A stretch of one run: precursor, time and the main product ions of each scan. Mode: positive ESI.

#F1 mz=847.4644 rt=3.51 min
{177.128, 327},{241.159, 426},{245.932, 355},{303.081, 546},{357.050, 414},{357.124, 271},{369.123, 295},{371.212, 315},{390.130, 347},{399.159, 279},{408.991, 279},{434.654, 458},{441.151, 295},{442.893, 335},{482.937, 299},{491.123, 347},{510.232, 283},{520.332, 394},{561.966, 271},{600.227, 323},{631.300, 370},{668.458, 430},{676.002, 319},{691.113, 387},{706.065, 414},{731.284, 323},{807.996, 1000},{843.562, 295}

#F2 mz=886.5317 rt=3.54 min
{133.091, 625},{145.055, 992},{208.064, 658},{245.151, 708},{265.086, 809},{323.111, 642},{324.042, 800},{363.074, 583},{419.923, 817},{461.409, 717},{537.667, 1000},{562.700, 725},{585.234, 692},{629.088, 825},{660.118, 858},{667.170, 558},{673.092, 759},{702.790, 583},{720.037, 575},{732.144, 658},{754.812, 842},{791.797, 625},{837.237, 617},{854.576, 583},{856.172, 625},{875.466, 667},{883.199, 850},{884.367, 742}

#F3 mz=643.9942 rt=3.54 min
{133.078, 483},{151.039, 1000},{259.010, 571},{267.055, 385},{270.965, 445},{289.098, 385},{295.092, 610},{309.991, 440},{317.179, 451},{325.076, 390},{327.154, 489},{381.076, 445},{453.949, 500},{455.241, 544},{464.334, 385},{470.205, 385},{503.332, 445},{528.462, 615},{544.119, 528},{555.338, 401},{558.782, 385},{561.226, 560},{570.009, 445},{592.117, 615},{603.056, 566},{626.748, 621},{641.349, 813},{641.728, 440}

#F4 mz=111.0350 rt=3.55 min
{79.015, 1000},{88.025, 460},{97.028, 487},{99.015, 668}

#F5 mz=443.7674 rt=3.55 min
{89.058, 334},{103.074, 759},{123.116, 288},{133.086, 1000},{137.057, 309},{147.104, 550},{170.040, 374},{173.056, 277},{177.118, 410},{181.085, 270},{188.101, 291},{191.127, 277},{195.119, 248},{235.151, 363},{250.078, 421},{257.100, 324},{271.089, 237},{297.193, 281},{304.128, 403},{345.185, 342},{361.187, 281},{372.046, 259},{406.914, 284},{415.248, 363},{420.458, 263},{426.159, 360},{437.231, 331},{441.256, 334}

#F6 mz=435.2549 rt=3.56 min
{111.147, 110},{133.100, 638},{155.099, 405},{177.123, 571},{199.047, 491},{221.133, 669},{251.123, 1000},{266.951, 485},{281.074, 466},{290.081, 509},{291.152, 368},{370.805, 534},{373.027, 767},{380.879, 221},{398.834, 295},{416.441, 350},{417.020, 301},{417.858, 344},{419.000, 405},{433.001, 632},{433.223, 515},{433.262, 387}

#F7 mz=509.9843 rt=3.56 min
{89.058, 189},{95.009, 208},{141.090, 152},{181.035, 208},{223.104, 188},{233.065, 208},{237.876, 151},{273.086, 195},{277.108, 166},{303.106, 183},{339.104, 151},{395.478, 248},{426.722, 148},{442.486, 165},{454.778, 141},{465.236, 149},{476.252, 1000},{476.767, 189},{487.247, 645},{488.246, 171},{488.776, 148},{489.526, 171},{498.499, 252},{498.974, 165},{507.255, 145},{507.304, 182},{507.494, 584},{507.537, 205}

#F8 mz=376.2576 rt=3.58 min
{83.057, 38},{107.084, 41},{167.143, 45},{192.069, 62},{221.179, 50},{232.063, 32},{257.175, 1000},{258.176, 117},{301.882, 33},{306.354, 46},{338.890, 36},{369.874, 36}

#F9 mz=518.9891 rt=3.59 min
{186.987, 189},{224.999, 208},{249.111, 182},{271.103, 147},{281.005, 193},{285.137, 174},{316.069, 217},{317.840, 228},{318.020, 145},{344.890, 145},{353.006, 226},{359.168, 252},{393.482, 254},{396.876, 267},{397.065, 161},{404.487, 195},{411.250, 182},{420.127, 141},{447.229, 158},{449.005, 193},{453.854, 252},{498.493, 490},{499.481, 167},{503.304, 150},{507.496, 1000},{507.997, 289},{513.987, 219},{516.502, 143}

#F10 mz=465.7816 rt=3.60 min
{103.077, 1000},{103.099, 322},{119.049, 300},{133.084, 968},{161.122, 342},{162.097, 316},{175.101, 319},{177.112, 371},{190.069, 283},{271.135, 290},{281.885, 293},{349.430, 342},{350.869, 430},{351.178, 508},{357.862, 280},{362.837, 329},{368.882, 450},{374.825, 378},{383.224, 319},{388.881, 300},{392.841, 296},{401.802, 300},{442.265, 287},{447.872, 309},{448.887, 355},{463.010, 404},{463.221, 437},{464.262, 349}

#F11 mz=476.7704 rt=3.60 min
{89.058, 326},{103.075, 818},{123.120, 180},{133.086, 1000},{147.102, 263},{151.075, 125},{175.099, 261},{177.114, 772},{178.111, 171},{185.083, 165},{199.134, 200},{201.111, 228},{203.111, 122},{207.059, 126},{215.130, 251},{249.999, 126},{274.075, 144},{319.184, 135},{339.202, 179},{375.876, 137},{400.108, 176},{405.685, 156},{409.448, 159},{433.246, 128},{443.203, 129},{448.827, 168},{468.757, 132},{474.307, 272}

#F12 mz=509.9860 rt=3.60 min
{99.078, 298},{103.072, 273},{109.097, 219},{167.070, 239},{207.051, 227},{213.052, 241},{229.129, 287},{251.057, 281},{279.129, 295},{321.928, 284},{352.802, 276},{355.874, 233},{376.027, 310},{385.475, 267},{411.048, 241},{417.233, 293},{430.784, 250},{442.241, 293},{473.148, 216},{487.764, 338},{494.197, 287},{498.500, 500},{498.990, 452},{507.047, 301},{507.255, 659},{507.502, 1000},{507.994, 227},{508.257, 239}

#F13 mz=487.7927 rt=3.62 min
{87.047, 124},{89.062, 102},{103.075, 378},{133.085, 1000},{134.087, 223},{147.098, 323},{170.083, 113},{173.112, 89},{177.109, 579},{188.110, 103},{191.124, 87},{221.139, 221},{251.108, 93},{265.159, 87},{269.889, 120},{291.120, 93},{298.169, 83},{301.177, 82},{312.247, 78},{319.175, 146},{320.883, 96},{325.143, 78},{327.194, 194},{337.221, 124},{359.356, 83},{373.234, 94},{397.862, 106},{479.795, 94}

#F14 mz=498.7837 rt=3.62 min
{91.071, 462},{103.077, 787},{133.084, 570},{135.094, 299},{151.083, 261},{177.111, 583},{188.102, 328},{263.047, 357},{276.153, 306},{277.086, 318},{287.150, 290},{299.170, 328},{366.899, 277},{372.192, 293},{377.301, 417},{381.695, 312},{386.248, 309},{407.252, 312},{423.197, 277},{437.213, 331},{441.155, 1000},{442.477, 366},{445.277, 287},{458.832, 306},{462.200, 344},{490.285, 494},{490.780, 481},{497.230, 516}

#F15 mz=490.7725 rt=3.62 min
{89.060, 557},{103.073, 655},{131.065, 246},{133.088, 1000},{147.103, 542},{148.100, 320},{175.112, 265},{177.112, 425},{199.129, 246},{201.046, 298},{209.993, 249},{215.127, 246},{221.137, 465},{229.161, 363},{233.067, 231},{261.150, 366},{269.162, 240},{284.173, 369},{328.857, 265},{331.203, 225},{359.852, 246},{368.875, 246},{373.310, 261},{388.884, 265},{429.087, 280},{453.251, 225},{456.919, 329},{475.231, 243}

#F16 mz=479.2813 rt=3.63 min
{89.058, 1000},{103.074, 610},{117.073, 293},{133.086, 670},{133.106, 270},{147.105, 490},{153.089, 240},{169.087, 280},{177.112, 523},{179.136, 223},{189.044, 263},{202.112, 240},{225.107, 290},{259.132, 257},{283.173, 237},{296.836, 237},{309.131, 257},{311.189, 237},{332.979, 230},{337.166, 290},{344.827, 250},{368.881, 277},{434.938, 353},{441.149, 240},{441.454, 240},{452.104, 243},{459.295, 237},{476.232, 263}

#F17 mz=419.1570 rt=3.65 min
{97.101, 144},{112.028, 170},{133.089, 151},{167.069, 421},{173.064, 194},{181.054, 167},{187.077, 161},{197.017, 144},{205.089, 167},{247.100, 141},{249.089, 151},{263.065, 239},{297.069, 167},{307.086, 169},{313.381, 152},{315.086, 472},{316.090, 175},{318.912, 140},{330.110, 1000},{331.111, 417},{343.112, 335},{368.104, 169},{383.142, 530},{384.172, 165},{388.885, 148},{398.753, 157},{401.157, 970},{405.894, 188}

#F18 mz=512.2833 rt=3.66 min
{87.051, 207},{89.060, 249},{103.074, 897},{129.069, 177},{131.066, 151},{133.085, 1000},{147.097, 424},{148.115, 170},{151.082, 169},{157.096, 169},{177.113, 838},{191.124, 228},{209.105, 156},{210.115, 169},{221.142, 264},{235.159, 297},{239.144, 259},{243.115, 155},{270.055, 148},{283.180, 337},{327.209, 181},{347.117, 203},{353.215, 332},{447.976, 148},{498.503, 271},{498.998, 172},{499.528, 163},{507.489, 320}

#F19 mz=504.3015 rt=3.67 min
{133.085, 94},{209.059, 32},{215.127, 1000},{216.131, 102},{218.047, 32},{229.152, 33},{270.024, 31},{283.187, 32},{395.225, 30},{395.478, 34},{435.034, 32},{443.117, 35}

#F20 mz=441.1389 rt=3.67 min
{89.059, 1000},{95.083, 298},{96.876, 186},{121.100, 199},{166.093, 276},{177.116, 262},{221.140, 216},{221.184, 199},{236.080, 260},{283.178, 188},{298.144, 178},{315.079, 208},{331.884, 175},{339.145, 194},{342.844, 202},{349.187, 175},{365.180, 238},{370.867, 194},{371.214, 219},{378.999, 180},{381.134, 273},{381.179, 257},{393.333, 284},{414.856, 188},{415.251, 423},{420.972, 199},{439.237, 353},{439.320, 188}

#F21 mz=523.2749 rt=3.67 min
{103.076, 619},{112.991, 166},{117.085, 201},{124.078, 166},{133.085, 1000},{140.092, 140},{147.102, 550},{151.038, 143},{155.007, 182},{177.111, 701},{209.086, 139},{219.116, 203},{221.136, 296},{253.162, 264},{273.146, 139},{326.813, 149},{357.804, 147},{368.454, 154},{391.010, 136},{480.487, 166},{490.262, 154},{498.489, 495},{498.992, 260},{507.496, 635},{507.995, 238},{508.500, 214},{521.266, 154},{521.317, 212}

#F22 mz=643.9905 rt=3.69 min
{191.105, 580},{197.115, 669},{210.084, 693},{217.143, 927},{237.117, 572},{270.074, 742},{270.986, 637},{282.866, 540},{327.127, 669},{369.093, 871},{385.246, 685},{387.860, 790},{403.390, 718},{426.822, 540},{445.137, 952},{451.221, 919},{493.817, 556},{495.783, 588},{498.299, 645},{513.062, 540},{524.040, 588},{550.787, 556},{552.250, 588},{557.527, 718},{565.148, 605},{617.321, 1000},{628.773, 564},{636.881, 621}

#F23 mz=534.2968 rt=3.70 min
{89.059, 255},{103.076, 1000},{117.089, 274},{133.086, 819},{133.976, 312},{143.107, 263},{147.101, 562},{151.089, 299},{164.109, 458},{191.114, 321},{206.152, 219},{249.111, 307},{283.006, 285},{307.261, 214},{320.116, 323},{327.196, 301},{355.152, 238},{372.230, 216},{375.057, 277},{391.228, 216},{393.194, 236},{401.151, 247},{494.548, 241},{516.391, 252},{516.977, 332},{519.000, 258},{531.216, 288},{532.356, 343}

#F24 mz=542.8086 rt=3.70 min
{102.064, 322},{103.079, 311},{168.064, 311},{173.131, 299},{175.091, 439},{177.113, 667},{183.090, 341},{195.117, 299},{208.052, 288},{229.921, 379},{250.924, 333},{254.138, 307},{265.162, 386},{334.946, 292},{395.079, 360},{410.938, 417},{442.481, 545},{444.189, 375},{451.998, 303},{480.462, 337},{489.572, 311},{498.493, 1000},{501.742, 417},{507.488, 617},{516.504, 311},{527.930, 424},{534.299, 284},{542.810, 307}

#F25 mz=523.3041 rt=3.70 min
{98.029, 341},{117.106, 292},{133.094, 292},{148.095, 312},{168.103, 370},{175.992, 393},{177.113, 1000},{178.113, 328},{201.166, 325},{221.139, 610},{238.128, 357},{321.985, 299},{336.804, 442},{359.006, 289},{371.060, 331},{381.225, 351},{394.104, 305},{417.156, 292},{417.257, 318},{438.371, 438},{451.517, 279},{464.317, 292},{481.149, 331},{498.485, 373},{507.495, 601},{521.251, 286},{521.260, 312},{521.313, 857}

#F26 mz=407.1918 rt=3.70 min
{145.019, 647},{167.069, 489},{170.058, 540},{179.037, 424},{233.068, 662},{251.093, 439},{251.118, 381},{254.073, 835},{265.116, 626},{283.168, 496},{302.895, 655},{305.196, 525},{313.200, 590},{323.652, 870},{333.204, 1000},{347.180, 604},{350.872, 489},{357.224, 518},{362.827, 604},{368.892, 719},{370.856, 828},{383.865, 964},{386.871, 619},{387.145, 417},{388.921, 655},{389.890, 432},{399.265, 719},{401.109, 496}

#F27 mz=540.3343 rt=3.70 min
{103.073, 634},{133.085, 804},{191.137, 459},{291.085, 400},{314.856, 315},{355.126, 345},{358.176, 421},{363.214, 311},{371.210, 392},{375.017, 345},{386.878, 340},{394.855, 387},{429.853, 311},{430.859, 498},{438.100, 315},{442.300, 472},{462.228, 421},{465.790, 362},{477.149, 357},{491.260, 413},{498.490, 796},{502.913, 489},{507.500, 1000},{508.003, 477},{516.165, 434},{518.258, 502},{519.016, 434},{537.330, 677}

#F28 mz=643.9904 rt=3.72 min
{86.096, 736},{261.152, 434},{262.159, 340},{268.077, 585},{272.079, 660},{273.115, 371},{281.141, 409},{295.094, 484},{303.105, 528},{304.121, 340},{310.183, 1000},{313.825, 635},{314.852, 415},{322.025, 453},{327.052, 510},{355.918, 484},{370.892, 534},{385.195, 352},{468.919, 428},{473.153, 384},{473.906, 604},{523.789, 962},{547.125, 402},{551.284, 510},{579.463, 365},{580.760, 805},{589.805, 446},{622.737, 415}

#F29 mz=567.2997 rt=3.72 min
{103.073, 416},{167.072, 310},{173.093, 330},{199.008, 255},{201.117, 266},{207.046, 249},{232.130, 360},{243.118, 308},{245.139, 424},{251.131, 310},{297.199, 249},{349.187, 299},{364.888, 238},{366.870, 277},{373.137, 291},{386.108, 244},{405.490, 271},{431.293, 346},{451.842, 263},{477.244, 274},{489.439, 227},{496.256, 288},{556.329, 720},{556.811, 236},{564.305, 795},{564.814, 1000},{565.287, 285},{565.347, 573}

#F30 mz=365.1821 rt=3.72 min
{148.089, 526},{153.052, 635},{156.071, 489},{175.133, 657},{178.055, 613},{191.044, 526},{225.100, 569},{236.867, 708},{247.093, 569},{247.129, 1000},{251.081, 423},{251.126, 423},{282.331, 219},{286.072, 423},{287.171, 562},{288.016, 650},{289.140, 350},{316.133, 891},{321.217, 664},{322.041, 482},{339.224, 161},{339.870, 752},{345.170, 643},{348.327, 475},{353.964, 606},{362.778, 80},{363.183, 752}

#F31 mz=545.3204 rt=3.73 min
{103.074, 638},{107.068, 348},{117.091, 524},{147.099, 409},{148.103, 529},{168.105, 467},{178.115, 352},{187.112, 486},{207.033, 395},{221.140, 1000},{263.150, 405},{266.287, 538},{293.906, 367},{350.111, 586},{368.447, 386},{405.214, 371},{415.165, 405},{424.022, 557},{437.829, 576},{449.874, 481},{462.958, 481},{474.110, 367},{482.010, 367},{498.501, 519},{500.780, 357},{525.225, 405},{526.500, 581},{543.806, 457}

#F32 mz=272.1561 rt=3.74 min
{88.075, 208},{165.071, 98},{167.085, 1000},{168.086, 135},{183.081, 72},{234.951, 44},{252.963, 40},{270.015, 36}

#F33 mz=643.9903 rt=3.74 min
{175.068, 602},{283.137, 677},{298.182, 609},{299.152, 571},{313.935, 699},{329.094, 880},{339.138, 519},{383.261, 534},{387.083, 519},{409.157, 549},{417.163, 617},{422.827, 617},{429.401, 639},{429.731, 1000},{460.157, 692},{475.162, 752},{486.812, 504},{504.056, 632},{512.658, 752},{516.243, 887},{522.826, 556},{546.402, 579},{556.056, 850},{564.630, 677},{566.863, 714},{573.850, 602},{588.735, 579},{614.029, 699}

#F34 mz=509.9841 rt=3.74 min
{112.014, 155},{153.053, 120},{165.099, 167},{181.083, 163},{227.127, 142},{237.030, 130},{245.939, 171},{249.162, 137},{268.180, 167},{287.187, 123},{303.206, 121},{329.987, 158},{343.355, 223},{346.063, 134},{370.963, 134},{413.939, 135},{433.940, 142},{460.412, 142},{481.261, 139},{484.263, 202},{491.247, 251},{498.487, 445},{499.135, 204},{507.275, 350},{507.490, 1000},{507.930, 149},{508.292, 214},{508.475, 130}

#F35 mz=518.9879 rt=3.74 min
{120.082, 161},{229.923, 216},{235.089, 138},{254.966, 118},{301.081, 136},{306.150, 159},{365.153, 169},{401.010, 159},{405.490, 201},{430.256, 123},{434.978, 172},{439.175, 179},{451.504, 162},{462.137, 134},{470.853, 167},{483.778, 179},{488.934, 166},{497.266, 151},{498.488, 579},{498.991, 131},{504.138, 156},{504.252, 322},{504.589, 161},{507.498, 1000},{507.989, 358},{510.488, 134},{516.509, 169},{517.247, 184}

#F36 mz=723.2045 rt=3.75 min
{131.068, 425},{133.085, 1000},{179.066, 536},{208.068, 367},{211.000, 367},{223.149, 367},{245.001, 488},{319.148, 353},{333.075, 391},{353.153, 319},{371.153, 324},{371.234, 348},{395.229, 425},{409.780, 362},{410.842, 377},{414.149, 386},{441.282, 478},{444.840, 324},{445.102, 372},{473.250, 348},{480.836, 396},{544.167, 324},{571.795, 410},{610.027, 488},{665.143, 348},{677.868, 396},{680.418, 444},{721.442, 425}

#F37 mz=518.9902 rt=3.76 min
{120.090, 194},{196.085, 240},{227.931, 207},{246.035, 200},{275.054, 229},{277.107, 218},{283.087, 258},{284.144, 196},{292.897, 271},{301.905, 192},{337.945, 220},{339.031, 227},{360.782, 211},{376.363, 209},{383.120, 192},{395.981, 187},{396.009, 222},{430.925, 187},{471.678, 227},{478.116, 205},{480.475, 218},{489.931, 189},{498.491, 1000},{498.998, 280},{507.453, 200},{507.495, 974},{516.268, 269},{516.985, 187}

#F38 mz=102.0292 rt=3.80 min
{79.018, 222},{84.960, 691},{88.022, 1000},{89.022, 269},{98.022, 117}

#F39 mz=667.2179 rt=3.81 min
{83.048, 557},{167.064, 604},{210.086, 812},{219.063, 537},{277.090, 577},{302.118, 557},{323.838, 537},{347.180, 664},{368.054, 544},{375.101, 799},{397.145, 947},{427.426, 906},{450.777, 1000},{452.266, 544},{508.770, 671},{516.710, 765},{534.836, 644},{543.293, 571},{544.172, 597},{560.443, 591},{569.617, 732},{575.804, 597},{580.001, 664},{622.372, 678},{629.084, 765},{645.604, 550},{665.312, 846},{665.361, 745}

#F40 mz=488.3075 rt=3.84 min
{111.080, 141},{125.038, 101},{171.101, 145},{193.107, 123},{197.079, 128},{199.132, 1000},{215.128, 798},{216.130, 225},{237.093, 128},{247.172, 133},{277.104, 99},{283.899, 180},{293.867, 130},{301.166, 143},{303.331, 149},{307.124, 93},{332.153, 96},{350.362, 100},{360.017, 94},{374.363, 96},{399.253, 107},{399.858, 100},{441.086, 128},{445.081, 90},{446.654, 104},{459.174, 119},{465.867, 116},{473.245, 84}

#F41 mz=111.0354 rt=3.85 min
{74.973, 326},{79.017, 506},{90.931, 112},{91.028, 607},{97.027, 1000},{99.012, 624},{100.007, 146},{100.030, 540},{107.949, 461}

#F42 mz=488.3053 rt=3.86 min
{97.989, 157},{121.063, 215},{189.083, 144},{199.133, 1000},{200.136, 292},{209.078, 155},{215.131, 678},{216.129, 288},{219.068, 205},{220.944, 148},{221.097, 201},{235.072, 146},{243.157, 213},{284.044, 232},{299.221, 155},{364.113, 186},{370.107, 184},{391.857, 148},{399.865, 173},{411.098, 167},{411.165, 211},{427.246, 167},{436.339, 157},{448.861, 150},{457.896, 169},{471.235, 175},{479.511, 200},{484.722, 200}

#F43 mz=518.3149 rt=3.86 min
{133.079, 124},{133.101, 118},{215.124, 1000},{216.130, 108},{222.887, 157},{225.060, 111},{229.146, 907},{230.147, 121},{239.122, 126},{251.952, 156},{261.117, 122},{309.098, 106},{312.900, 126},{329.844, 113},{340.925, 146},{350.401, 139},{357.180, 107},{386.475, 127},{392.867, 130},{434.870, 145},{450.280, 122},{483.135, 126},{497.812, 114},{498.489, 363},{498.994, 178},{507.492, 279},{507.987, 102},{515.793, 98}

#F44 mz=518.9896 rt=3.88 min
{201.111, 180},{215.126, 715},{216.134, 222},{229.139, 296},{243.152, 194},{246.930, 202},{261.003, 222},{283.088, 209},{291.189, 161},{302.142, 172},{339.933, 215},{356.148, 194},{395.480, 191},{399.247, 198},{422.223, 178},{424.831, 165},{431.207, 191},{431.845, 159},{438.845, 176},{459.056, 159},{498.487, 409},{503.564, 218},{507.490, 1000},{507.998, 239},{508.038, 198},{510.140, 196},{510.816, 226},{511.036, 285}

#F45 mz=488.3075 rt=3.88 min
{143.104, 233},{161.118, 328},{177.116, 276},{185.119, 215},{199.135, 604},{210.079, 427},{211.134, 258},{215.128, 1000},{223.065, 239},{223.090, 236},{225.047, 258},{227.119, 476},{232.926, 341},{248.882, 399},{267.198, 221},{275.146, 242},{291.156, 224},{330.841, 212},{331.189, 289},{339.221, 298},{343.854, 338},{354.828, 301},{391.731, 279},{404.088, 328},{434.880, 233},{446.923, 304},{462.995, 261},{469.286, 246}

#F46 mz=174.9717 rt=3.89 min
{109.100, 814},{132.912, 302},{152.127, 209},{156.965, 721},{157.971, 1000}

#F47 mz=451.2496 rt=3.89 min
{139.075, 282},{156.984, 285},{159.105, 322},{173.109, 275},{178.012, 329},{221.136, 279},{249.143, 248},{261.151, 225},{267.072, 238},{279.106, 242},{281.113, 279},{292.163, 315},{295.145, 289},{309.167, 477},{331.222, 245},{335.185, 299},{362.047, 289},{374.061, 285},{393.223, 983},{394.253, 376},{407.869, 269},{411.351, 329},{425.836, 315},{426.120, 252},{433.722, 352},{443.842, 228},{448.247, 456},{449.242, 1000}

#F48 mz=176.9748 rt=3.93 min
{153.054, 1000}

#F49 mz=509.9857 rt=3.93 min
{103.075, 255},{113.060, 303},{125.090, 241},{131.002, 241},{175.116, 274},{177.111, 211},{187.103, 320},{208.962, 239},{241.181, 279},{251.109, 282},{259.979, 268},{312.844, 225},{321.899, 287},{321.926, 298},{333.156, 241},{350.301, 301},{371.856, 247},{385.886, 347},{386.475, 233},{409.243, 230},{452.243, 244},{491.175, 282},{498.490, 1000},{498.609, 228},{507.246, 463},{507.297, 225},{507.496, 848},{508.003, 900}

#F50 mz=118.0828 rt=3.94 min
{115.501, 244},{118.085, 1000}

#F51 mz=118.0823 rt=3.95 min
{84.146, 23},{101.024, 137},{113.963, 73},{118.086, 1000}

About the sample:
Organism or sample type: Homo sapiens
Acquired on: maXis
Clinical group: healthy
Method: C18 reverse phase, ESI positive, maXis
Extract: ethanol-water 1:1
Material: facial skin swab
Project: Shiseido skin samples
Repository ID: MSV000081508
